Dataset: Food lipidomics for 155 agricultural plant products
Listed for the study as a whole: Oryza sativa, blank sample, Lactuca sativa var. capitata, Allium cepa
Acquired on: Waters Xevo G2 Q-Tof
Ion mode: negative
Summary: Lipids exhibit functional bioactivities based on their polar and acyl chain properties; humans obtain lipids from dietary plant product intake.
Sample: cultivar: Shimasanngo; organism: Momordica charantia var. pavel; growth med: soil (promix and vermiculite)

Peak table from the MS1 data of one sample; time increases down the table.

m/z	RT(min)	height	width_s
255.821	14.20	3.5e2	10
134.867	14.21	4.5e2	2
168.885	14.21	2.4e2	2
223.839	14.21	2.8e2	2
199.800	14.21	2.2e2	2
189.855	14.22	3.8e2	2
182.921	14.22	2.1e2	3
263.895	14.22	2.5e2	2
257.819	14.23	3.4e2	2
210.953	14.23	2.5e2	2
141.866	14.23	2.1e2	3
303.932	14.25	2.8e2	1
255.825	14.25	2.4e2	2
178.981	14.25	2.4e2	2
261.894	14.26	2.5e2	1
137.012	14.26	2.4e2	2
206.972	14.26	2.0e2	6
195.816	14.26	5.7e2	2
221.842	14.27	6.2e2	6
322.716	14.27	4.1e2	6
189.860	14.27	4.0e2	2
187.861	14.27	3.4e2	2
199.804	14.27	3.1e2	5
210.950	14.28	3.6e2	3
125.871	14.28	2.3e2	2
256.956	14.28	2.3e2	3
142.884	14.28	2.2e2	2
180.840	14.29	6.1e2	8
160.840	14.29	4.8e2	4
320.719	14.29	4.4e2	2
261.888	14.29	2.3e2	2
162.839	14.30	4.2e2	1
187.860	14.32	2.5e2	3
148.049	14.32	2.0e2	2
178.980	14.32	2.5e2	3
178.977	14.33	3.2e2	2
299.007	14.33	2.1e2	5
189.857	14.33	2.0e2	2
341.048	14.33	2.9e2	1
143.866	14.34	2.2e2	3
322.706	14.34	4.2e2	1
245.896	14.34	2.8e2	1
206.973	14.34	2.5e2	2
107.026	14.34	2.5e2	2
100.936	14.34	2.3e2	3
199.808	14.35	4.6e2	5
178.975	14.35	2.4e2	2
144.879	14.35	2.0e2	3
134.866	14.36	3.4e2	5
210.953	14.37	5.5e2	2
259.808	14.37	2.0e2	2
168.889	14.37	2.4e2	2
180.925	14.37	2.1e2	3
257.821	14.38	3.3e2	2
322.721	14.38	3.1e2	1
320.713	14.38	4.7e2	1
263.891	14.39	2.2e2	2
252.996	14.39	2.0e2	2
187.862	14.40	3.2e2	2
243.903	14.40	2.5e2	1
178.981	14.40	3.0e2	2
163.850	14.41	2.3e2	2
243.897	14.41	1.9e2	2
255.825	14.41	4.5e2	3
134.036	14.41	3.5e2	2
189.857	14.41	2.6e2	3
197.806	14.42	6.7e2	4
322.717	14.42	3.1e2	4
136.053	14.42	2.2e2	3
180.840	14.42	6.4e2	1
137.010	14.43	4.4e2	1
100.932	14.43	3.0e2	7
168.896	14.44	3.0e2	2
141.868	14.44	2.9e2	1
162.841	14.45	3.5e2	2
206.972	14.45	3.4e2	4
305.940	14.45	2.4e2	2
261.896	14.45	3.3e2	3
341.053	14.46	2.8e2	1
